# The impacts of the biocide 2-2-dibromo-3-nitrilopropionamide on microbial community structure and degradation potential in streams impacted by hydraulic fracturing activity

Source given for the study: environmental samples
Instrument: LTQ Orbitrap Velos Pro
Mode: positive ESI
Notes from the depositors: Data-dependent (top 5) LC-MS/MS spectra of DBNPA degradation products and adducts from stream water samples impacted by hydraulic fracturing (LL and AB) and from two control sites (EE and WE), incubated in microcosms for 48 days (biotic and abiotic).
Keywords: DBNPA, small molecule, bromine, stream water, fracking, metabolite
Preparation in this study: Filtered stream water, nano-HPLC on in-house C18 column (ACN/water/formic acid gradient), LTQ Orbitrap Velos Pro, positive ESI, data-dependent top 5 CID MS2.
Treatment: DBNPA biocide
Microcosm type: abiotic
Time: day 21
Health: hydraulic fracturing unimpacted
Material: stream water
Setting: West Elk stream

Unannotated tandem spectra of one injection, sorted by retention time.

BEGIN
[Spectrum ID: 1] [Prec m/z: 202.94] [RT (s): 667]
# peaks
58.0646 [15];
102.9603 [4];
108.0444 [53];
109.0478 [71];
110.9555 [5];
119.9509 [25];
119.9682 [5];
120.0237 [100];
121.1378 [4];
122.0983 [4];
129.9824 [16];
130.8890 [5];
130.9665 [4];
141.9580 [6];
145.0180 [6];
145.0496 [20];
145.8908 [5];
158.9851 [63];
161.9596 [5];
162.9321 [5];
174.0920 [6];
180.0204 [8];
184.8630 [36];
184.9406 [12];
185.0386 [15];
185.0794 [10];
185.9487 [78];
192.9398 [23]
END

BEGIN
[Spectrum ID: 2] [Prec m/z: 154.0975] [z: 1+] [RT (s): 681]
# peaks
84.0807 [12];
111.0917 [15];
126.1027 [13];
127.0866 [4];
137.0709 [100];
154.0975 [13]
END

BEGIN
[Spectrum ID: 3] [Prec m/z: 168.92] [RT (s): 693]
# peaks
58.0644 [5];
78.1082 [3];
79.9890 [4];
91.9556 [7];
105.9347 [14];
113.9637 [6];
117.9596 [6];
119.9510 [20];
120.0236 [100];
123.9482 [23];
125.9643 [5];
127.0389 [5];
127.0506 [5];
127.9562 [7];
138.9535 [4];
139.9425 [6];
140.9875 [6];
141.0660 [7];
142.0081 [11];
149.9069 [15];
150.9144 [48];
150.9588 [7];
151.0865 [5];
156.9286 [5];
156.9982 [4];
159.9647 [4];
160.0185 [8]
END

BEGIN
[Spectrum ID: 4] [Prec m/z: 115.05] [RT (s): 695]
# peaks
50.0118 [24];
58.0644 [31];
62.0172 [23];
63.0171 [23];
71.9265 [28];
86.9529 [26];
91.9556 [42];
95.8736 [24];
96.9608 [28];
104.9581 [31];
104.9930 [35];
105.9348 [100];
105.9706 [46];
109.9048 [24]
END

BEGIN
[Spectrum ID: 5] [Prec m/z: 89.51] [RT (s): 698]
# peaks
57.9024 [3];
61.9574 [3];
61.9895 [3];
68.9933 [17];
72.0807 [13];
77.0010 [5];
77.0066 [3];
77.9987 [100];
81.0482 [4];
82.9965 [44];
87.0040 [58]
END

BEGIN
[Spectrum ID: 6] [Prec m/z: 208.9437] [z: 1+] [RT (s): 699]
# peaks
56.9634 [3];
57.8988 [3];
58.0646 [6];
87.9188 [3];
88.9459 [4];
105.9347 [21];
117.0461 [3];
117.9635 [3];
119.9434 [4];
119.9510 [26];
119.9751 [6];
120.0236 [100];
123.9454 [13];
125.9905 [3];
139.9329 [4];
152.9774 [3];
167.9170 [8];
181.8721 [12];
184.9638 [4];
190.9333 [4];
194.9600 [3];
208.9443 [6]
END

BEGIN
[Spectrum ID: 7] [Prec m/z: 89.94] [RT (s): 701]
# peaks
54.9655 [2];
58.0645 [2];
61.0108 [3];
68.9934 [14];
77.9987 [100];
78.9989 [10];
82.9965 [38];
83.9046 [3];
85.0134 [3];
87.0040 [61];
87.9967 [2];
88.0043 [7]
END

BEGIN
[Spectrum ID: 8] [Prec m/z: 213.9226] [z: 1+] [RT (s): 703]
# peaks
105.9348 [3];
115.9759 [3];
119.9509 [4];
120.0236 [14];
140.9509 [2];
141.1147 [2];
142.0074 [2];
158.0271 [6];
169.9899 [6];
170.0027 [2];
172.8619 [12];
190.8726 [7];
195.9122 [100];
195.9768 [8];
199.1804 [3];
200.8687 [2];
213.9227 [66]
END

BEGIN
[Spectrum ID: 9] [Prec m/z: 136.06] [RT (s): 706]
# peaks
89.9398 [5];
107.9504 [25];
117.9348 [100]
END

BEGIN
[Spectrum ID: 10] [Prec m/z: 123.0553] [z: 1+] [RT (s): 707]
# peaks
57.0587 [4];
58.0644 [5];
78.0218 [5];
79.0825 [4];
81.0699 [9];
91.9556 [7];
93.8957 [4];
94.9576 [5];
105.9348 [24];
113.9199 [4];
119.9509 [28];
120.0237 [100]
END

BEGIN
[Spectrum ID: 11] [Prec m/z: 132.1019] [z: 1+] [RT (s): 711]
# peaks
58.0645 [3];
60.0868 [2];
72.9372 [6];
78.9212 [2];
88.0756 [10];
89.9401 [3];
90.9477 [4];
91.9555 [5];
103.9554 [3];
105.9348 [12];
110.9683 [3];
112.9559 [100];
113.9402 [6];
113.9503 [3];
113.9565 [15];
113.9637 [16];
119.9509 [14];
119.9645 [2];
119.9980 [3];
120.0236 [52];
123.9454 [14];
126.9992 [2]
END

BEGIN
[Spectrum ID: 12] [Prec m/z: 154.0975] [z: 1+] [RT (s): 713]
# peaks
84.0807 [11];
111.0917 [16];
126.1026 [13];
127.0866 [5];
137.0709 [100];
154.0975 [6]
END
